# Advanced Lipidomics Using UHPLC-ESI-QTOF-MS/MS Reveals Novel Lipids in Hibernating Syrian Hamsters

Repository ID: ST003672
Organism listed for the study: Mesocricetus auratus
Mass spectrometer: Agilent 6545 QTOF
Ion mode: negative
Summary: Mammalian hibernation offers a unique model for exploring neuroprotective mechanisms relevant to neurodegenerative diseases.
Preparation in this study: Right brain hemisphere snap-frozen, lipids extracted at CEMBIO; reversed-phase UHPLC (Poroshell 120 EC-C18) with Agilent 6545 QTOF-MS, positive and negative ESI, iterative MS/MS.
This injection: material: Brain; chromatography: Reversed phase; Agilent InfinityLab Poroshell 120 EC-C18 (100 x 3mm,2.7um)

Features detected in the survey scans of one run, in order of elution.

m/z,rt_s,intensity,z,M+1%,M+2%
798.562,686,7.3e2,-,-,-
1068.623,686,6.3e2,-,-,-
910.623,686,1.2e3,1,69,-
1042.639,686,6.0e2,1,52,-
938.653,686,2.3e3,1,63,-
667.599,686,2.1e3,1,48,-
253.217,686,6.2e2,-,-,-
823.582,687,1.4e3,-,-,-
515.445,687,6.8e2,-,-,-
80.963,687,5.9e2,-,-,-
909.662,687,5.9e2,-,-,-
936.638,687,1.2e3,1,65,-
888.652,687,8.5e2,1,61,-
482.319,687,7.3e2,-,-,-
885.641,687,3.7e3,1,58,20
964.669,687,2.0e3,1,63,26
271.228,687,6.1e2,-,-,-
983.015,688,9.6e2,-,-,-
915.606,688,7.2e2,-,-,-
1046.672,688,7.1e2,1,54,-
868.612,688,3.3e3,1,58,-
96.976,688,1.7e3,-,-,-
854.650,688,7.4e2,1,61,-
836.617,688,6.4e2,-,-,-
896.641,689,3.6e3,1,56,17
701.535,689,1.1e3,-,-,-
978.646,689,1.1e3,1,54,-
279.232,689,9.4e2,-,-,-
886.576,689,7.3e2,1,66,-
914.603,689,7.2e2,-,-,-
768.554,689,2.8e3,1,46,16
839.637,689,1.0e3,-,-,-
773.582,690,1.1e3,1,37,-
656.582,690,1.0e3,1,49,-
986.585,690,7.0e2,-,-,-
931.599,690,9.8e2,-,-,-
870.622,690,8.6e2,1,82,-
867.651,690,8.1e2,-,-,-
525.467,690,6.1e2,-,-,-
843.630,691,3.6e3,1,46,-
